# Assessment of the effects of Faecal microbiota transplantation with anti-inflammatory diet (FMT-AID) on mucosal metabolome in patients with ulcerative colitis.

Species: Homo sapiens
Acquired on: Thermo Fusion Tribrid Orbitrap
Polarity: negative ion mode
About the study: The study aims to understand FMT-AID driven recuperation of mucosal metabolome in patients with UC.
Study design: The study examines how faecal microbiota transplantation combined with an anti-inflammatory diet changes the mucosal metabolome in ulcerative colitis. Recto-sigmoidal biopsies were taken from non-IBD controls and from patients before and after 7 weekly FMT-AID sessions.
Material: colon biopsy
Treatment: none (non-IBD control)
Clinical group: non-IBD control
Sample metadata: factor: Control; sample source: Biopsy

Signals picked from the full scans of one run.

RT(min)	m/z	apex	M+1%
11.18	552.2039	3.9e4	-
11.18	902.5905	3.2e4	48
11.18	113.0692	1.6e4	-
11.21	512.2993	5.8e4	24
11.21	513.3224	5.3e4	30
11.21	581.2552	4.8e4	35
11.21	421.2963	3.6e4	-
11.21	314.1679	2.6e4	-
11.21	467.3745	2.2e4	-
11.21	453.2628	1.8e4	-
11.21	311.1076	1.3e4	-
11.21	321.2203	1.3e4	-
11.21	562.3874	1.1e4	-
11.21	339.1878	1.1e4	-
11.21	701.5130	1.1e4	-
11.21	130.9411	1.0e4	-
11.21	314.2159	1.0e4	-
11.21	227.0481	9.4e3	-
11.21	438.2710	8.5e3	-
11.24	375.2308	5.7e4	-
11.24	681.2967	5.4e4	36
11.24	377.2827	4.3e4	-
11.24	494.3621	4.0e4	33
11.24	468.1825	3.6e4	-
11.24	691.3985	3.2e4	-
11.24	716.5241	2.9e4	57
11.24	367.2313	2.9e4	-
11.24	421.2269	2.5e4	-
11.24	303.2003	2.0e4	-
11.24	429.1799	1.8e4	-
11.24	602.4542	1.6e4	-
11.24	424.2839	1.4e4	-
11.24	165.0193	1.1e4	-
11.24	221.1313	9.9e3	-
11.24	168.0301	8.9e3	-
11.24	354.2192	8.4e3	-
11.27	748.5296	7.3e4	44
11.27	451.2832	6.8e4	-
11.27	634.3342	6.8e4	31
11.27	518.3615	6.7e4	30
11.27	423.2520	4.6e4	-
11.27	750.5466	3.3e4	58
11.27	700.5294	2.9e4	-
11.27	435.2881	2.5e4	-
11.27	728.5607	2.3e4	-
11.27	319.2279	2.3e4	-
11.27	746.5138	2.3e4	65
11.27	447.2517	2.0e4	-
11.27	450.2712	1.9e4	-
11.27	405.2777	1.7e4	-
11.27	325.1976	1.7e4	-
11.27	433.2724	1.6e4	-
11.27	773.5340	1.5e4	-
11.27	774.5455	1.5e4	-
11.27	395.2630	1.5e4	-
11.27	726.5451	1.4e4	-
11.27	299.2017	1.3e4	-
11.27	115.9228	1.2e4	-
11.27	771.5193	1.2e4	-
11.27	447.3477	1.1e4	-
11.27	465.3585	1.1e4	-
11.27	742.5401	1.1e4	-
11.27	315.2542	9.8e3	-
11.27	134.9216	8.2e3	-
11.29	448.2835	6.4e4	-
11.29	731.4050	4.8e4	-
11.29	556.3174	3.9e4	-
11.29	478.1724	2.7e4	-
11.29	342.2649	1.8e4	-
11.29	310.1780	1.3e4	-
11.29	928.6062	1.1e4	-
11.29	135.0299	9.8e3	-
11.29	283.2282	8.1e3	-
11.32	478.4092	6.0e4	25
11.32	180.0302	7.2e3	-
11.35	578.2193	6.9e4	29
11.35	957.5964	5.1e4	49
11.35	457.2270	4.4e4	-
11.35	119.5731	2.7e4	-
11.35	582.3419	1.4e4	-
11.35	119.5745	1.4e4	-
11.35	614.2690	1.2e4	-
11.38	361.2154	3.1e4	-
11.38	608.2522	2.8e4	-
11.38	112.0515	2.0e4	-
11.38	321.2111	1.4e4	-
11.38	431.1897	1.4e4	-
11.41	123.0086	6.7e3	-
11.44	173.5378	4.5e4	-
11.44	344.2809	2.7e4	-
11.44	325.2385	7.7e3	-
11.47	624.3521	6.6e4	39
11.47	915.5859	2.7e4	-
11.47	327.2907	1.4e4	-
11.47	414.1359	9.6e3	-
11.50	536.2086	8.7e4	26
11.50	486.2990	7.6e4	28
11.50	873.5750	6.8e4	52
11.50	973.7966	3.1e4	63
11.50	227.2017	2.5e4	-
11.50	109.0705	2.3e4	-
11.50	325.2172	1.8e4	-
11.50	327.1270	1.5e4	-
11.50	572.2582	1.4e4	-
11.50	109.0717	1.2e4	-
11.50	225.0170	7.4e3	-
11.53	419.3016	9.6e4	26
11.53	436.3860	4.9e4	-
11.53	566.2415	4.0e4	26
11.53	436.3114	2.3e4	-
11.53	401.1426	1.9e4	-
11.53	400.3430	1.7e4	-
11.53	436.1874	1.5e4	-
11.53	369.2050	9.6e3	-
11.53	447.2965	9.0e3	-
11.56	534.2813	2.1e4	-
11.56	269.1314	1.9e4	-
11.56	329.2699	8.5e3	-
11.59	277.2174	5.3e4	-
11.59	392.2082	3.1e4	27
11.59	91.0131	3.1e4	-
11.59	439.2835	2.7e4	-
11.59	311.1581	1.6e4	-
11.59	156.0665	9.2e3	-
11.59	138.0195	7.9e3	-
11.59	438.2715	7.7e3	-
11.62	162.9823	1.2e4	-
11.62	433.2362	1.2e4	-
11.62	311.2300	1.1e4	-
11.62	596.3568	1.1e4	-
11.62	544.2679	8.1e3	-
11.62	182.0751	8.1e3	-
11.62	381.2318	8.0e3	-
11.65	478.3302	7.1e4	28
11.65	802.5613	5.2e4	44
11.65	550.3517	4.6e4	32
11.65	830.5929	4.3e4	-
11.65	596.3937	3.5e4	-
11.65	826.5612	3.3e4	52
11.65	91.0016	2.8e4	-
11.65	516.3461	2.7e4	-
11.65	506.2868	2.6e4	-
11.65	391.2887	1.8e4	-
11.65	580.4950	1.7e4	-
11.65	584.5272	1.6e4	-
11.65	626.5368	1.3e4	-
11.65	852.5772	1.3e4	-
11.65	832.6085	1.2e4	-
11.65	829.5807	1.2e4	-
11.65	481.2569	8.9e3	-
11.65	221.1312	8.5e3	-
11.65	159.0298	7.0e3	-
11.68	568.3625	9.8e4	31
11.68	599.5008	6.6e4	34
11.68	597.3049	6.1e4	-
11.68	429.2861	3.9e4	-
11.68	370.2965	2.5e4	-
11.68	776.5444	2.3e4	52
11.68	572.2923	2.2e4	-
11.68	580.3624	2.1e4	-
11.68	443.2477	2.1e4	-
11.68	999.8133	2.1e4	-
11.68	612.3522	1.2e4	-
11.68	550.3151	1.1e4	-
11.68	855.5959	1.1e4	-
11.68	772.5285	9.9e3	-
11.68	379.2687	9.1e3	-
11.71	562.2244	5.4e4	34
11.71	620.2926	2.2e4	-
11.71	925.6063	1.9e4	-
11.71	155.0016	1.4e4	-
11.71	312.9729	1.4e4	-
11.71	601.3267	1.1e4	-
11.71	68.9955	1.1e4	-
11.71	298.2470	1.0e4	-
11.74	592.2572	7.2e4	25
11.74	574.4783	4.6e4	47
11.74	467.2780	2.0e4	-
11.74	115.5744	1.5e4	-
11.74	401.1481	1.4e4	-
11.74	214.0487	1.1e4	-
11.74	115.9062	9.1e3	-
11.77	309.1747	7.6e4	-
11.77	494.3253	6.0e4	23
11.77	610.2299	9.4e3	-
11.80	642.3628	9.4e4	36
11.80	492.3097	6.0e4	32
11.80	341.1794	5.9e4	22
11.80	353.1427	5.4e4	-
11.80	412.1924	3.4e4	-
11.80	253.2174	3.2e4	-
11.80	462.4092	2.4e4	-
11.80	249.1531	2.3e4	-
11.80	328.1622	1.6e4	-
11.80	660.2448	1.6e4	-
11.80	353.3062	1.4e4	-
11.80	370.2786	1.1e4	-
11.83	552.3673	9.9e4	35
11.83	598.2743	2.3e4	-
11.83	397.2265	2.1e4	-
